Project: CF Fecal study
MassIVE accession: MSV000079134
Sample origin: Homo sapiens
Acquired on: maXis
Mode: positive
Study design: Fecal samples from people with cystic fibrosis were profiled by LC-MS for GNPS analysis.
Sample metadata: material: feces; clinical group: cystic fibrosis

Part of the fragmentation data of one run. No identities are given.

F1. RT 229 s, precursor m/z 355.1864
(126.0895 5)
(134.0602 5)
(136.0758 17)
(137.0796 6)
(138.0538 19)
(139.0567 5)
(148.0390 6)
(165.1074 4)
(169.0990 5)
(180.0665 14)
(184.0569 4)
(196.0968 100)
(197.1000 22)
(198.0760 18)
(198.1071 5)
(199.0822 7)
(199.1815 36)
(212.0906 14)
(214.0533 10)
(227.1773 28)
(245.1874 10)
(311.1938 5)
(321.1909 7)
(322.1910 5)
(355.1870 42)

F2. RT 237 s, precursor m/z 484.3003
(110.0720 12)
(118.0704 8)
(136.0744 13)
(156.0787 16)
(168.1041 6)
(173.1332 5)
(185.1356 7)
(187.1046 7)
(195.1125 5)
(197.1309 6)
(199.1809 4)
(215.1384 16)
(231.1517 4)
(243.1300 7)
(245.1873 7)
(267.1681 8)
(302.1523 8)
(304.1738 5)
(342.1563 5)
(357.2291 6)
(359.1549 6)
(372.2297 5)
(390.1308 5)
(438.2946 17)
(439.3009 4)
(445.2876 5)
(450.2417 4)
(481.3057 5)
(482.2750 16)
(484.3002 100)

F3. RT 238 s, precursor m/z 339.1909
(136.0759 58)
(137.0786 8)
(164.0713 100)
(165.0732 12)
(182.0807 79)
(183.0833 19)
(192.1017 4)

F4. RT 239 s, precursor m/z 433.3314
(103.0527 7)
(107.0857 9)
(109.1000 7)
(117.0713 11)
(120.0817 6)
(121.1001 6)
(131.0833 9)
(143.0853 10)
(145.1008 9)
(147.0821 5)
(160.1184 7)
(161.1352 10)
(168.1028 11)
(169.1017 8)
(188.0709 7)
(199.1741 6)
(203.1785 6)
(205.0967 11)
(213.1611 6)
(219.1737 7)
(227.1790 12)
(229.1187 9)
(259.2026 6)
(263.1003 6)
(269.1902 7)
(273.1801 8)
(278.1191 8)
(281.2256 8)
(283.1297 6)
(305.2124 8)
(324.1176 8)
(379.3027 8)
(411.1196 12)
(415.3204 11)
(431.3018 7)
(433.3300 100)

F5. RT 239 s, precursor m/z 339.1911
(136.0761 42)
(137.0799 5)
(164.0711 91)
(165.0735 12)
(182.0814 100)
(183.0845 9)

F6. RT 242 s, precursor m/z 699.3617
(133.0856 13)
(164.0707 7)
(177.1148 5)
(178.1174 6)
(185.1254 5)
(204.0631 12)
(215.1423 7)
(261.1288 6)
(262.1447 5)
(287.1475 8)
(291.1591 5)
(305.1663 6)
(331.1775 6)
(349.1921 6)
(361.1731 100)
(362.1775 14)
(363.1786 8)
(371.2251 7)
(380.1967 5)
(393.2179 5)
(394.2104 8)
(419.2285 7)
(437.2370 14)
(481.2664 13)
(503.2779 5)
(566.2818 5)
(569.3082 5)
(688.3928 13)
(697.4194 5)
(699.3703 14)

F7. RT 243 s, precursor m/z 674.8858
(111.0425 39)
(113.0596 35)
(133.0859 100)
(134.0887 15)
(155.0736 20)
(164.0688 33)
(173.0746 13)
(175.0970 24)
(177.1118 36)
(182.0816 31)
(185.1665 13)
(195.1227 16)
(199.0960 14)
(210.1131 44)
(221.1384 24)
(261.1292 19)
(287.1526 15)
(305.1594 34)
(307.1695 13)
(349.1873 27)
(361.1729 24)
(375.1994 22)
(393.2101 17)
(419.2264 13)
(437.2357 20)
(438.2383 20)
(481.2629 26)
(655.3761 14)
(663.8974 22)
(664.3938 28)
(666.3737 52)
(666.8714 36)
(667.3782 16)
(672.4030 21)
(672.9106 20)
(674.8815 58)

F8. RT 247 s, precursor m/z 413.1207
(120.0806 21)
(136.0739 5)
(166.0863 8)
(202.1120 6)
(217.1156 27)
(218.1173 8)
(225.1620 5)
(227.0775 6)
(246.1045 7)
(263.1082 7)
(362.1709 9)
(410.1711 10)
(411.1880 14)
(413.1213 100)

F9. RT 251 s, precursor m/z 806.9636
(133.0870 29)
(137.0574 11)
(171.1102 6)
(178.1153 11)
(201.1232 8)
(217.1021 12)
(226.1096 5)
(229.1496 8)
(239.1536 8)
(279.1231 5)
(283.1768 14)
(305.1589 6)
(327.2191 10)
(376.2019 8)
(393.2044 12)
(413.1192 100)
(413.1840 10)
(414.1259 29)
(414.2320 6)
(415.1266 7)
(421.2390 8)
(437.2306 7)
(481.2671 6)
(525.2827 7)
(795.9756 6)
(803.2378 6)
(804.4769 9)
(804.9702 5)
(805.3964 8)
(806.9711 19)

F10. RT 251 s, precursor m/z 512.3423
(112.0756 17)
(136.0768 6)
(143.1146 4)
(147.1119 5)
(151.0950 6)
(161.1325 5)
(177.1142 8)
(179.0698 5)
(229.1133 4)
(229.1551 34)
(230.1582 6)
(243.1203 6)
(255.2095 9)
(313.1527 6)
(342.2387 5)
(396.3242 46)
(397.3286 13)
(398.3340 4)
(414.3346 30)
(415.3430 7)
(494.2926 100)
(494.3508 8)
(495.2941 31)
(496.2942 9)
(497.2963 5)
(510.2357 7)
(510.2974 6)

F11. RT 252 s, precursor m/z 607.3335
(133.0587 8)
(136.0748 17)
(168.1072 8)
(180.1032 7)
(185.1632 7)
(186.1233 8)
(194.0802 7)
(199.1071 8)
(217.1323 12)
(229.1537 10)
(230.1112 42)
(231.1172 7)
(245.1283 8)
(246.1259 10)
(295.1495 7)
(301.1572 22)
(303.1720 14)
(321.1782 9)
(327.1977 6)
(329.1479 11)
(337.2181 9)
(343.1653 15)
(344.1742 45)
(345.1882 7)
(402.2743 9)
(468.2477 100)
(469.2571 6)
(483.2788 7)
(587.3237 7)
(591.3217 11)
(593.3314 40)
(594.3375 10)
(595.3413 10)
(604.3155 8)
(605.2924 7)
(605.3530 7)

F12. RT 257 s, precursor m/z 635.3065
(136.0743 5)
(137.0597 6)
(159.0951 9)
(171.1133 4)
(177.1145 5)
(178.0903 4)
(180.1028 10)
(182.1120 5)
(183.1511 4)
(217.0963 5)
(221.1348 4)
(229.1348 5)
(229.1556 12)
(270.1818 10)
(283.1054 4)
(283.1450 4)
(305.1790 4)
(333.1363 4)
(343.0193 3)
(343.1298 51)
(344.1295 12)
(344.1699 5)
(345.1420 7)
(357.1411 5)
(359.1271 7)
(383.2621 4)
(393.2083 4)
(450.2015 11)
(492.2104 5)
(496.2320 5)
(510.2237 79)
(511.2246 24)
(512.2318 7)
(593.3293 4)
(615.2336 4)
(635.3054 100)

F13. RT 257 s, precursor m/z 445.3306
(128.0702 8)
(161.1318 4)
(255.2103 4)
(428.3160 13)
(430.3315 100)
(431.3335 14)
(445.3301 6)

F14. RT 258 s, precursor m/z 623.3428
(245.1255 5)
(285.1610 6)
(289.1541 9)
(299.1422 5)
(301.1551 31)
(302.1590 7)
(329.1479 15)
(343.1657 35)
(344.1736 88)
(345.1744 14)
(393.9687 4)
(413.9787 4)
(466.2340 8)
(467.2366 6)
(468.2490 100)
(469.2518 26)
(475.9921 7)
(540.0050 8)
(591.3148 9)
(592.3145 5)
(593.3326 84)
(594.3377 24)
(623.3384 6)

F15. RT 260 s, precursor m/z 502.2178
(138.0891 8)
(203.1398 5)
(229.0984 12)
(269.1200 4)
(271.0959 4)
(275.1043 4)
(289.1206 7)
(290.1218 5)
(327.1348 6)
(328.1363 5)
(345.1448 100)
(346.1459 22)
(347.1143 7)
(347.1512 5)
(348.1314 47)
(349.1345 18)
(361.1388 6)
(500.2712 5)
(500.2873 6)
(500.3018 7)
(502.2157 8)

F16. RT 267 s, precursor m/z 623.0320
(125.9925 15)
(186.9628 15)
(194.0818 12)
(203.0838 13)
(246.9200 12)
(248.9785 14)
(263.1384 19)
(267.9428 20)
(289.9424 19)
(290.0019 11)
(290.9301 19)
(301.1546 20)
(319.1649 18)
(327.9619 12)
(329.9500 13)
(331.9515 24)
(333.9430 13)
(334.9290 12)
(344.1738 18)
(351.9587 36)
(373.9692 13)
(393.9703 47)
(413.9799 12)
(415.9724 17)
(455.9887 29)
(457.9833 11)
(469.2450 12)
(475.9964 39)
(477.9870 33)
(540.0051 81)
(541.0053 13)
(558.0160 27)
(559.0189 25)
(593.3347 11)
(621.2156 10)
(623.0302 100)

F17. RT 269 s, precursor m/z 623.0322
(148.0779 12)
(164.0684 14)
(184.9679 12)
(254.9227 10)
(266.9933 9)
(274.9373 10)
(287.9439 12)
(289.9398 9)
(290.9249 19)
(291.9418 14)
(292.9268 8)
(293.1860 11)
(307.1640 11)
(309.9515 9)
(319.1565 8)
(329.9543 13)
(331.9524 27)
(333.9461 17)
(353.9497 19)
(393.9688 25)
(413.9810 23)
(415.9702 17)
(433.9863 9)
(455.9837 26)
(468.2523 10)
(475.9915 17)
(477.0075 13)
(477.9908 18)
(478.9801 10)
(488.1658 18)
(494.0103 11)
(540.0076 70)
(558.0205 12)
(620.3176 11)
(621.3826 11)
(623.0285 100)

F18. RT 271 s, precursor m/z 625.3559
(164.0665 5)
(166.0847 8)
(168.1017 7)
(204.9701 5)
(210.1113 5)
(246.9225 6)
(273.1598 5)
(287.9477 6)
(291.9382 5)
(301.1540 15)
(303.1675 11)
(319.1633 8)
(329.9591 6)
(331.9566 8)
(349.9566 6)
(351.9585 5)
(363.1598 5)
(373.1786 5)
(377.1679 5)
(393.9725 13)
(395.9617 7)
(455.9838 6)
(468.2467 7)
(475.9920 10)
(477.9946 7)
(478.9989 5)
(502.2545 9)
(540.0082 16)
(541.0064 5)
(558.0111 6)
(609.3174 4)
(611.3718 8)
(622.0295 100)
(623.0291 30)

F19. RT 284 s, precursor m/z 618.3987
(107.0866 23)
(180.1021 18)
(245.9324 27)
(269.9359 22)
(289.9392 25)
(321.1073 36)
(323.1112 19)
(373.9642 26)
(393.9705 33)
(415.9729 21)
(455.9829 39)
(475.9969 28)
(477.9866 48)
(486.3572 56)
(487.3569 16)
(517.1628 14)
(520.0055 24)
(540.0032 38)
(558.0078 24)
(582.3715 55)
(583.3798 48)
(600.3822 68)
(601.3914 17)
(618.4012 100)

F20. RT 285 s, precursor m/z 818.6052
(355.2634 12)
(356.2644 5)
(373.2715 16)
(391.2849 4)
(486.3570 100)
(487.3599 31)
(488.3625 9)

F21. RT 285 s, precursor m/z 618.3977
(136.0794 30)
(149.1344 28)
(180.1007 23)
(245.9362 23)
(247.9313 17)
(287.9480 18)
(289.9403 16)
(301.1154 23)
(306.1900 27)
(311.9461 26)
(331.9549 20)
(333.9453 20)
(353.2485 26)
(354.9493 16)
(386.2054 17)
(391.9756 20)
(395.9682 19)
(413.9812 22)
(455.9832 21)
(475.9916 52)
(477.9926 58)
(486.3542 21)
(540.0074 86)
(558.0134 30)
(575.2874 16)
(583.3821 23)
(600.3950 35)
(601.3983 25)
(618.4012 100)

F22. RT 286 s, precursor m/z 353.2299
(109.1002 4)
(119.0851 4)
(131.0827 2)
(135.0781 3)
(145.0959 6)
(159.1234 4)
(273.1881 2)
(351.2103 7)
(353.2291 100)

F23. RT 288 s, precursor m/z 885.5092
(136.0793 8)
(343.1645 29)
(344.1743 8)
(360.2900 5)
(379.2948 9)
(387.2115 8)
(397.1653 5)
(435.3346 6)
(468.2484 6)
(486.3478 5)
(635.3401 10)
(760.4272 37)
(761.4273 18)
(883.4836 18)
(885.5104 100)

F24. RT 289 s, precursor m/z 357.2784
(109.0992 6)
(119.0838 7)
(121.1028 6)
(133.1016 15)
(147.1205 6)
(160.1250 8)
(161.1317 9)
(163.1156 6)
(163.1469 11)
(199.1415 8)
(201.1304 6)
(215.1744 6)
(217.2003 5)
(243.2118 6)
(247.1720 10)
(261.1866 10)
(263.1995 5)
(355.1801 9)
(357.2753 100)

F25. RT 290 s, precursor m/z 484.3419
(104.1064 2)
(119.0856 3)
(121.1010 3)
(131.0852 3)
(133.1017 3)
(135.0810 2)
(135.1171 2)
(145.1003 3)
(147.1156 4)
(152.1079 2)
(153.1118 2)
(157.1034 2)
(159.1153 3)
(161.1345 2)
(173.1343 3)
(175.1471 6)
(184.0708 4)
(185.1303 2)
(186.1394 2)
(187.1479 5)
(197.1315 2)
(199.1469 5)
(201.1646 2)
(203.1427 4)
(211.1476 3)
(213.1649 2)
(216.1785 2)
(232.1684 2)
(237.1625 2)
(239.1818 2)
(253.1419 2)
(422.3383 2)
(438.3343 3)
(466.3274 4)
(467.3352 3)
(484.3423 100)

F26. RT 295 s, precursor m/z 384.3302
(348.2902 16)
(365.3167 100)
(366.3194 29)

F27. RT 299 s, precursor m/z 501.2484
(145.0996 14)
(147.1160 11)
(149.1328 10)
(187.1095 11)
(199.1456 14)
(211.1101 12)
(211.1456 10)
(213.0930 10)
(227.1058 10)
(227.1369 9)
(239.1021 13)
(243.1121 12)
(249.1250 12)
(251.1425 12)
(263.1408 10)
(265.1546 9)
(275.1404 15)
(275.1762 10)
(291.1834 9)
(301.1567 9)
(317.1886 9)
(337.1776 22)
(364.1964 10)
(377.2167 21)
(381.2061 27)
(382.2087 18)
(387.1945 10)
(399.2191 29)
(405.2043 22)
(406.2062 13)
(423.2161 18)
(441.2231 23)
(442.2351 21)
(459.2391 18)
(483.2405 10)
(501.2486 100)

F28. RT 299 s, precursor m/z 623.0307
(105.0741 14)
(120.0812 15)
(164.9578 14)
(191.9559 12)
(227.9232 14)
(243.9401 14)
(245.9400 13)
(269.9375 13)
(277.1483 15)
(289.1458 15)
(289.9456 16)
(290.9255 18)
(291.9328 14)
(292.9253 16)
(299.1328 14)
(300.1426 14)
(301.1520 13)
(309.9510 23)
(311.9452 26)
(331.9540 27)
(373.9628 20)
(392.1990 15)
(393.9691 24)
(407.2177 15)
(413.9759 23)
(415.9727 14)
(455.9843 46)
(464.2116 14)
(475.9910 52)
(477.9915 36)
(540.0051 90)
(541.0062 13)
(558.0147 31)
(589.2997 33)
(594.3147 13)
(623.0314 100)

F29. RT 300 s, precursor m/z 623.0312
(114.9515 11)
(125.9899 15)
(186.9647 15)
(191.9576 17)
(232.9187 20)
(245.9383 22)
(247.9294 16)
(269.9400 15)
(274.9348 14)
(289.9395 18)
(299.2588 14)
(309.9522 19)
(310.0098 21)
(331.9550 36)
(371.9782 11)
(373.9585 11)
(393.9693 56)
(411.9841 13)
(413.9797 27)
(415.9721 14)
(455.9849 30)
(457.9923 17)
(464.2138 15)
(475.9921 45)
(477.9867 35)
(478.9965 14)
(496.1527 11)
(538.0187 18)
(540.0029 93)
(541.0028 12)
(558.0145 38)
(587.2830 12)
(589.2950 15)
(620.4039 11)
(621.2087 13)
(623.0324 100)

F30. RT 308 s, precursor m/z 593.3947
(168.0987 1)
(178.0931 1)
(180.1014 6)
(181.1087 1)
(201.1621 2)
(303.1689 5)
(304.1748 1)
(305.1858 3)
(345.1780 1)
(470.2656 3)
(591.3047 1)
(591.3947 1)
(593.3937 100)

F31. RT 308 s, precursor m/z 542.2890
(102.0920 6)
(162.1122 100)
(163.1141 13)
(187.1551 5)
(278.1550 4)
(339.1761 5)
(381.1802 4)
(453.3304 5)
(483.2196 9)
(484.2124 7)
(542.2877 24)

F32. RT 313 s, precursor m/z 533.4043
(105.0700 5)
(109.1013 3)
(111.0835 3)
(126.0877 4)
(158.0918 9)
(159.1170 5)
(161.1302 6)
(175.1188 10)
(177.1264 4)
(181.0890 3)
(213.1601 6)
(235.1277 3)
(242.1875 3)
(301.2167 3)
(341.2882 3)
(456.3380 3)
(475.3622 3)
(481.2904 4)
(498.3635 7)
(531.3439 8)
(533.4053 100)

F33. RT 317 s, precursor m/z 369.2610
(132.0120 9)
(133.0987 9)
(151.1157 6)
(311.1856 9)
(324.1966 8)
(351.3346 7)
(367.3354 5)
(369.2602 100)

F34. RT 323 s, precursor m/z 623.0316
(116.0496 15)
(134.0604 100)
(135.0641 22)
(135.1203 17)
(152.0702 81)
(153.0721 14)
(189.1625 17)
(204.9736 13)
(207.1719 24)
(243.9389 13)
(269.9370 22)
(287.9464 16)
(290.9174 17)
(291.9407 17)
(329.9490 24)
(331.9519 36)
(349.9701 21)
(351.9594 16)
(373.9625 17)
(375.9621 15)
(393.9727 37)
(394.9730 18)
(413.9748 27)
(415.9741 31)
(455.9882 32)
(475.9946 27)
(477.9858 63)
(487.3297 14)
(520.0020 13)
(540.0034 73)
(558.0196 19)
(559.0309 20)
(619.3400 15)
(620.3477 31)
(621.4128 37)
(623.0305 87)

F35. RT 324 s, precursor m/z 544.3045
(162.1128 100)
(163.1138 6)
(341.1903 8)
(485.2278 12)
(544.3051 20)

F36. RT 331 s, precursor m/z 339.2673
(157.1029 6)
(173.1315 6)
(245.1868 8)
(321.2581 20)
(322.2585 11)
(337.2362 100)
(337.2994 9)

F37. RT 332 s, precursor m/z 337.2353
(179.0736 3)
(203.1793 3)
(265.1882 3)
(317.1723 4)
(321.2645 5)
(335.2184 4)
(337.2354 100)

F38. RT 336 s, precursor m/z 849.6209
(135.1187 5)
(180.1059 6)
(309.2590 4)
(355.2619 11)
(357.2788 6)
(373.2706 4)
(391.2837 5)
(392.2835 5)
(413.2655 100)
(414.2706 17)
(415.2783 15)
(416.2851 7)
(419.1907 6)
(431.2825 5)
(437.1969 8)
(455.2161 10)
(456.2057 4)
(457.2230 4)
(457.3303 24)
(458.3307 14)
(459.3104 6)
(460.3420 6)
(847.5981 8)

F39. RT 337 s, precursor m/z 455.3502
(105.0720 4)
(145.1039 5)
(147.1184 6)
(201.1587 7)
(413.2662 100)
(414.2691 27)
(415.2685 7)
(453.2008 5)
(455.3515 6)

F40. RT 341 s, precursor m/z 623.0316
(191.9637 14)
(232.9217 14)
(245.9394 12)
(267.9421 13)
(268.9846 12)
(269.9349 13)
(274.9286 19)
(287.9455 16)
(289.9447 22)
(290.9292 38)
(299.2613 13)
(311.9509 12)
(329.9622 12)
(331.9528 36)
(333.9582 16)
(343.2076 16)
(351.9603 20)
(393.9701 35)
(395.9629 23)
(411.9856 13)
(413.9779 21)
(415.9707 20)
(437.3386 29)
(455.9858 27)
(456.3567 14)
(457.9814 17)
(473.3591 12)
(474.3579 16)
(475.9897 66)
(477.9840 38)
(478.9885 14)
(494.0120 14)
(496.0009 17)
(540.0033 83)
(558.0153 37)
(623.0312 100)
